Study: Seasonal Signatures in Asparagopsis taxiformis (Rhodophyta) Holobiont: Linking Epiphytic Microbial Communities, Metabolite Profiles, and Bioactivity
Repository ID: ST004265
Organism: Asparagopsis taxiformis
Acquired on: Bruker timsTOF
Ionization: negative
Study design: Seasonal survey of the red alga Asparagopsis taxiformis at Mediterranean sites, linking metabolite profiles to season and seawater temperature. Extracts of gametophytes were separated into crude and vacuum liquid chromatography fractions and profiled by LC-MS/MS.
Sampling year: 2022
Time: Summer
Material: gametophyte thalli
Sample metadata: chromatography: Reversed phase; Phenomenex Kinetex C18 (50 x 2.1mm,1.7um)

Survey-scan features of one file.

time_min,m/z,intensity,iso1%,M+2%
5.85,614.5951,2.0e3,-,-
5.85,312.8229,1.2e3,-,-
5.88,239.0928,5.0e3,-,-
5.88,572.6865,5.0e3,-,-
5.88,405.8116,4.2e3,-,-
5.88,365.2336,4.0e3,-,-
5.88,573.6876,3.4e3,-,-
5.88,470.6560,3.1e3,-,-
5.88,700.5316,1.8e3,-,-
5.88,255.2333,1.4e3,-,-
5.90,517.1444,3.5e3,-,-
5.90,519.1429,3.3e3,-,-
5.90,604.6756,2.9e3,-,-
5.90,702.5303,2.5e3,-,-
5.90,704.5269,2.0e3,-,-
5.90,514.6988,1.5e3,-,-
5.90,262.9021,1.4e3,-,-
5.90,546.6854,1.2e3,-,-
5.92,418.9180,6.7e3,-,-
5.92,540.6597,6.3e3,-,-
5.92,541.6608,5.6e3,-,-
5.92,548.6522,5.5e3,-,-
5.92,560.7780,4.5e3,-,-
5.92,700.6343,4.4e3,-,-
5.92,480.7953,4.2e3,-,-
5.92,276.9375,4.1e3,-,-
5.92,702.6312,3.8e3,-,-
5.92,486.7893,3.7e3,-,-
5.92,562.7763,3.5e3,-,-
5.92,558.6745,3.5e3,-,-
5.92,481.7969,3.0e3,-,-
5.92,558.7805,2.9e3,-,-
5.92,666.6291,2.9e3,-,-
5.92,704.6291,2.4e3,-,-
5.92,698.6364,2.3e3,-,-
5.92,664.6316,2.0e3,-,-
5.92,332.8398,1.8e3,-,-
5.92,504.7789,1.8e3,-,-
5.92,686.5313,1.7e3,-,-
5.92,684.5337,1.5e3,-,-
5.95,414.9221,5.6e3,-,-
5.95,668.6258,3.2e3,-,-
5.95,548.6838,2.0e3,-,-
5.95,602.6781,1.9e3,-,-
5.95,502.7802,1.6e3,-,-
5.97,602.6132,5.2e3,-,-
5.97,556.6768,4.8e3,-,-
5.97,600.6163,4.6e3,-,-
5.97,550.6820,3.1e3,-,-
5.97,604.6109,2.9e3,-,-
5.97,598.6168,2.5e3,-,-
5.97,476.7477,1.9e3,-,-
5.97,481.7427,1.6e3,-,-
5.97,252.7519,1.5e3,-,-
5.97,580.7496,1.4e3,-,-
5.99,554.6790,5.2e3,-,-
5.99,552.6812,4.6e3,-,-
5.99,474.7522,1.9e3,-,-
5.99,596.6450,1.4e3,-,-
5.99,351.2182,1.4e3,-,-
5.99,162.9200,1.2e3,-,-
5.99,444.7750,1.1e3,-,-
6.01,656.6279,3.7e3,-,-
6.01,164.9194,2.6e3,-,-
6.01,166.9172,2.0e3,-,-
6.01,396.8210,1.4e3,-,-
6.03,255.1606,3.4e3,-,-
6.03,185.1546,2.7e3,-,-
6.03,640.5977,2.5e3,-,-
6.03,394.8244,2.2e3,-,-
6.03,404.7445,1.8e3,-,-
6.03,516.6601,1.7e3,-,-
6.03,456.7400,1.1e3,-,-
6.05,768.4224,4.5e3,-,-
6.05,334.8967,4.3e3,-,-
6.05,286.7396,3.9e3,-,-
6.05,450.8405,3.6e3,-,-
6.05,448.8432,3.6e3,-,-
6.05,714.5291,3.3e3,-,-
6.05,722.4342,3.1e3,-,-
6.05,724.4321,2.8e3,-,-
6.05,312.9146,2.6e3,-,-
6.05,712.5309,2.4e3,-,-
6.05,690.4949,2.0e3,-,-
6.05,284.7382,2.0e3,-,-
6.05,640.5082,1.9e3,-,-
6.05,774.4156,1.9e3,-,-
6.05,514.6636,1.7e3,-,-
6.05,610.5869,1.5e3,-,-
6.05,538.8015,1.5e3,-,-
6.05,241.2176,1.4e3,-,-
6.05,446.8453,1.1e3,-,-
6.07,770.4203,5.5e3,-,-
6.07,772.4182,3.9e3,-,-
6.07,482.6732,3.4e3,-,-
6.07,660.6554,3.4e3,-,-
6.07,202.9172,3.3e3,-,-
6.07,200.9192,3.3e3,-,-
6.07,658.6579,3.3e3,-,-
6.07,484.6710,2.8e3,-,-
6.07,766.4259,2.3e3,-,-
6.07,480.6747,2.3e3,-,-
6.07,642.5087,2.3e3,-,-
6.07,662.6536,1.9e3,-,-
6.07,452.8398,1.5e3,-,-
6.07,536.6670,1.5e3,-,-
6.07,374.7520,1.4e3,-,-
6.07,398.7508,1.4e3,-,-
6.07,458.7531,1.3e3,-,-
6.09,510.6693,4.2e3,-,-
6.09,416.7215,3.1e3,-,-
6.09,508.6704,2.8e3,-,-
6.09,512.6679,2.7e3,-,-
6.09,414.7235,2.1e3,-,-
6.09,162.9603,2.1e3,-,-
6.09,479.7441,1.7e3,-,-
6.09,286.9754,1.5e3,-,-
6.09,618.6652,1.4e3,-,-
6.11,752.5431,5.9e3,-,-
6.11,760.5377,5.8e3,-,-
6.11,596.6726,5.4e3,-,-
6.11,594.6748,5.4e3,-,-
6.11,814.5115,3.5e3,-,-
6.11,812.5141,3.1e3,-,-
6.11,538.6653,2.3e3,-,-
6.11,810.5182,2.2e3,-,-
6.11,209.1548,2.2e3,-,-
6.11,600.5816,2.2e3,-,-
6.11,602.5772,2.0e3,-,-
6.11,598.6695,2.0e3,-,-
6.11,593.6794,1.5e3,-,-
6.13,764.5457,5.9e3,-,-
6.13,620.6597,5.5e3,-,-
6.13,762.5468,5.2e3,36,-
6.13,766.5430,4.5e3,-,-
6.13,259.1919,3.8e3,-,-
6.13,211.1702,3.0e3,-,-
6.13,768.5413,2.1e3,-,-
6.13,460.8065,1.9e3,-,-
6.13,462.8050,1.8e3,-,-
6.13,540.9533,1.8e3,-,-
6.13,634.6174,1.7e3,-,-
6.13,816.5084,1.6e3,-,-
6.13,392.8260,1.5e3,-,-
6.13,380.8814,1.4e3,-,-
6.15,776.5800,4.6e3,-,-
6.15,784.5712,4.5e3,-,-
6.15,542.9522,3.2e3,-,-
6.15,367.2490,2.4e3,-,-
6.15,334.8388,1.9e3,-,-
6.15,544.9502,1.8e3,-,-
6.17,684.5173,3.8e3,-,-
6.17,522.9431,3.6e3,-,-
6.17,620.7414,3.1e3,-,-
6.17,682.5203,3.1e3,-,-
6.17,670.6230,3.0e3,-,-
6.17,662.6701,2.2e3,-,-
6.17,394.8436,2.2e3,-,-
6.17,622.7408,2.2e3,-,-
6.17,660.6718,2.1e3,-,-
6.17,624.6027,2.1e3,-,-
6.17,622.6045,2.1e3,-,-
6.17,446.7733,1.1e3,-,-
6.20,474.6866,6.7e3,-,-
6.20,520.6919,6.5e3,-,-
6.20,472.6886,5.3e3,-,-
6.20,518.6942,4.7e3,-,-
6.20,522.6894,4.6e3,-,-
6.20,252.8330,4.1e3,-,-
6.20,476.6847,3.9e3,-,-
6.20,300.8182,3.8e3,-,-
6.20,650.6319,3.5e3,-,-
6.20,296.8232,3.4e3,-,-
6.20,530.7121,2.6e3,-,-
6.20,412.7686,2.6e3,-,-
6.20,562.7021,2.4e3,-,-
6.20,440.7644,1.8e3,-,-
6.20,478.6807,1.6e3,-,-
6.20,614.7140,1.3e3,-,-
6.23,654.6291,6.4e3,-,-
6.23,586.7001,6.0e3,-,-
6.23,594.6913,5.8e3,-,-
6.23,206.1552,5.1e3,-,-
6.23,396.7383,3.4e3,-,-
6.23,700.5324,3.0e3,-,-
6.23,648.6024,2.3e3,-,-
6.23,414.7644,2.3e3,-,-
6.23,500.7202,2.2e3,-,-
6.23,392.8443,2.0e3,-,-
6.23,768.4373,2.0e3,-,-
6.23,498.6722,1.8e3,-,-
6.23,333.2076,1.7e3,-,-
6.23,502.7181,1.4e3,-,-
6.23,582.6460,1.4e3,-,-
6.25,587.7023,5.8e3,-,-
6.25,698.5342,3.5e3,-,-
6.25,284.8596,3.2e3,-,-
6.25,696.5359,3.1e3,-,-
6.25,100.9864,2.1e3,-,-
6.25,416.7625,1.9e3,-,-
